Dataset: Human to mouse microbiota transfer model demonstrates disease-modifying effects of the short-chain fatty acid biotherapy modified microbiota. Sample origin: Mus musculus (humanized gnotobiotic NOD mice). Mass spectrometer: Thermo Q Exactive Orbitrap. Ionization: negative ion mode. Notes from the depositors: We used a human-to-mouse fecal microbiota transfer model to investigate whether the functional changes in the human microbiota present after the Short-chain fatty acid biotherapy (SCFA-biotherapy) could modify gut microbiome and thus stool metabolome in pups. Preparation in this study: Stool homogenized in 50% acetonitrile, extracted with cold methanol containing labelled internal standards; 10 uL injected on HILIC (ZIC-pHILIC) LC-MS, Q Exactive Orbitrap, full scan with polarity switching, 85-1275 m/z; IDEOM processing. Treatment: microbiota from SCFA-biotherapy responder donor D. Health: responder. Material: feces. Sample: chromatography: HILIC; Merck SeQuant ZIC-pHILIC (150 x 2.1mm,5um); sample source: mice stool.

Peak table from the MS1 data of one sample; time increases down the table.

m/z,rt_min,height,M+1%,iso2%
609.5083,3.73,2.3e6,-,-
185.1545,3.74,3.2e6,-,-
636.5271,3.74,3.1e6,-,-
365.3421,3.74,2.9e6,-,-
484.3151,3.76,3.2e6,-,-
532.3017,3.79,2.7e6,-,-
311.1686,3.83,2.0e6,-,-
335.1858,3.85,2.0e6,-,-
281.2896,3.86,3.2e6,-,-
634.5112,3.86,2.8e6,-,-
394.2258,3.88,3.2e6,-,-
536.4757,3.88,2.7e6,-,-
433.3313,3.89,3.1e6,-,-
486.1829,3.89,2.7e6,-,-
580.3259,3.89,2.6e6,-,-
468.2365,3.91,3.1e6,-,-
293.1756,3.91,2.6e6,-,-
582.3404,3.91,2.1e6,-,-
415.3573,3.91,2.0e6,-,-
486.2581,3.94,2.5e6,-,-
325.2017,3.94,2.5e6,-,-
375.2905,3.95,2.8e6,-,-
499.1567,3.97,3.3e6,-,-
342.2642,3.97,2.3e6,-,-
483.2728,3.98,3.0e6,-,-
187.0971,3.98,2.8e6,-,-
609.5075,3.98,2.8e6,-,-
269.1756,3.98,2.7e6,-,-
509.3254,3.98,2.6e6,-,-
297.2794,3.98,2.5e6,-,-
397.1867,3.98,1.8e6,-,-
355.2849,4.00,2.2e6,-,-
465.2703,4.00,2.0e6,-,-
393.2278,4.01,3.2e6,-,-
634.5118,4.03,3.2e6,-,-
551.3001,4.03,2.1e6,-,-
495.3082,4.04,3.2e6,-,-
143.1074,4.04,2.7e6,-,-
311.1682,4.06,1.7e6,-,-
320.2280,4.07,3.0e6,-,-
486.3299,4.07,2.7e6,-,-
269.2120,4.07,2.6e6,-,-
375.1838,4.07,2.3e6,-,-
225.1857,4.09,3.0e6,-,-
487.2268,4.09,2.3e6,-,-
502.1754,4.09,2.2e6,-,-
219.1751,4.10,2.8e6,-,-
275.2017,4.10,2.7e6,-,-
637.5389,4.10,1.6e6,-,-
595.4932,4.13,2.9e6,-,-
330.2352,4.15,2.6e6,-,-
251.2014,4.15,2.0e6,-,-
327.2531,4.16,2.6e6,-,-
349.6916,4.16,2.0e6,-,-
582.3398,4.19,2.1e6,-,-
92.0655,4.19,1.5e6,-,-
554.3179,4.21,3.2e6,-,-
143.1075,4.21,2.3e6,-,-
524.2997,4.22,2.4e6,-,-
261.1784,4.22,2.4e6,-,-
340.1591,4.24,3.0e6,-,-
171.1388,4.24,3.0e6,-,-
255.1881,4.25,3.0e6,-,-
475.2889,4.25,2.6e6,-,-
247.1622,4.25,2.2e6,-,-
255.1604,4.25,2.0e6,-,-
297.2791,4.25,1.9e6,-,-
281.1970,4.27,2.8e6,-,-
277.1561,4.28,3.0e6,-,-
488.2749,4.28,2.9e6,-,-
422.2662,4.28,2.0e6,-,-
449.3263,4.30,1.8e6,-,-
263.1300,4.33,2.5e6,-,-
557.3301,4.33,2.0e6,-,-
269.1755,4.33,1.9e6,-,-
382.1696,4.33,1.8e6,-,-
270.1270,4.33,1.6e6,-,-
375.1849,4.33,1.4e6,-,-
408.1484,4.34,2.9e6,-,-
325.2016,4.34,2.5e6,-,-
455.3524,4.34,2.4e6,-,-
322.6181,4.36,2.6e6,-,-
650.3466,4.36,1.8e6,-,-
339.3256,4.36,1.6e6,-,-
475.3713,4.36,1.6e6,-,-
468.2366,4.37,2.3e6,-,-
472.3505,4.37,2.2e6,-,-
285.2064,4.37,1.9e6,-,-
283.2062,4.37,1.9e6,-,-
264.1648,4.37,1.4e6,-,-
294.1477,4.39,2.5e6,-,-
316.2572,4.39,2.1e6,-,-
199.1338,4.39,2.0e6,-,-
225.1856,4.39,1.3e6,-,-
200.1735,4.39,1.3e6,-,-
281.6319,4.41,2.9e6,-,-
582.2825,4.41,2.4e6,-,-
487.3073,4.41,2.0e6,-,-
326.1723,4.41,1.8e6,-,-
255.1333,4.42,2.6e6,-,-
394.2271,4.42,2.1e6,-,-
355.2851,4.42,2.1e6,-,-
444.2119,4.42,1.7e6,-,-
314.2092,4.44,2.5e6,-,-
582.3403,4.44,2.0e6,-,-
285.2433,4.44,1.9e6,-,-
422.2668,4.45,2.6e6,-,-
609.5089,4.45,2.2e6,-,-
374.1719,4.45,1.9e6,-,-
327.2530,4.45,1.8e6,-,-
272.0930,4.45,1.7e6,-,-
476.2386,4.45,1.6e6,-,-
179.5926,4.47,1.8e6,-,-
457.3343,4.47,1.3e6,-,-
520.3308,4.48,2.6e6,-,-
94.9804,4.48,1.9e6,-,-
227.2128,4.48,1.8e6,-,-
155.6092,4.50,3.0e6,-,-
269.1753,4.50,2.3e6,-,-
277.2013,4.50,2.1e6,-,-
281.1901,4.50,1.6e6,-,-
490.2181,4.50,1.6e6,-,-
297.2794,4.50,1.4e6,-,-
459.3750,4.51,3.1e6,-,-
281.2159,4.51,2.9e6,-,-
449.3262,4.51,1.6e6,-,-
445.3321,4.51,1.5e6,-,-
373.2588,4.53,3.1e6,-,-
293.1760,4.53,2.9e6,-,-
301.1434,4.53,2.2e6,-,-
447.3102,4.53,1.5e6,-,-
501.3568,4.53,1.5e6,-,-
279.1735,4.54,3.2e6,-,-
255.1332,4.54,2.8e6,-,-
554.3176,4.54,2.5e6,-,-
433.3314,4.54,2.5e6,-,-
298.1320,4.54,2.4e6,-,-
255.1601,4.54,2.3e6,-,-
214.1890,4.54,2.1e6,-,-
277.2330,4.54,1.7e6,-,-
487.3062,4.54,1.6e6,-,-
361.1503,4.56,2.9e6,-,-
375.2912,4.56,2.6e6,-,-
557.3297,4.56,2.1e6,-,-
650.3467,4.56,1.8e6,-,-
267.1336,4.57,2.6e6,-,-
374.1715,4.57,2.1e6,-,-
504.3399,4.57,1.9e6,-,-
450.2612,4.57,1.8e6,-,-
241.2580,4.57,1.6e6,-,-
942.5104,4.59,1.9e6,-,-
293.0666,4.60,1.6e6,-,-
393.2276,4.62,3.0e6,-,-
377.1450,4.62,2.0e6,-,-
390.2034,4.63,1.7e6,-,-
303.0896,4.63,1.6e6,-,-
219.1748,4.63,1.3e6,-,-
305.1074,4.65,1.8e6,-,-
286.6035,4.65,1.3e6,-,-
360.1541,4.65,1.3e6,-,-
115.0762,4.66,2.5e6,-,-
392.1809,4.66,1.8e6,-,-
520.8331,4.66,1.7e6,-,-
264.1653,4.66,1.6e6,-,-
475.2561,4.66,1.6e6,-,-
454.2846,4.66,1.6e6,-,-
512.3324,4.68,3.1e6,76,-
375.1837,4.68,3.0e6,-,-
406.2674,4.68,2.5e6,-,-
369.2275,4.68,2.4e6,-,-
407.2071,4.68,2.3e6,-,-
582.2824,4.68,2.2e6,-,-
203.1287,4.68,1.8e6,-,-
131.0711,4.68,1.5e6,-,-
390.1663,4.68,1.4e6,-,-
254.1035,4.68,1.1e6,-,-
225.1130,4.69,3.0e6,-,-
601.2860,4.69,2.7e6,-,-
214.6095,4.69,2.2e6,-,-
317.1146,4.69,1.7e6,-,-
300.1926,4.69,1.6e6,-,-
258.6557,4.69,1.5e6,-,-
379.2122,4.69,1.4e6,-,-
353.1725,4.69,1.4e6,-,-
169.0869,4.69,1.2e6,-,-
273.6369,4.71,2.8e6,-,-
325.2019,4.71,2.8e6,-,-
264.1382,4.71,2.7e6,-,-
142.0997,4.71,2.5e6,-,-
593.3328,4.71,2.1e6,-,-
128.0351,4.71,2.1e6,-,-
349.1405,4.71,2.0e6,-,-
285.2068,4.71,1.9e6,-,-
407.1758,4.71,1.6e6,-,-
233.1018,4.71,1.6e6,-,-
203.1002,4.71,1.5e6,-,-
500.2715,4.71,1.5e6,-,-
303.2176,4.71,1.4e6,-,-
634.5131,4.71,1.4e6,-,-
213.1128,4.71,1.2e6,-,-
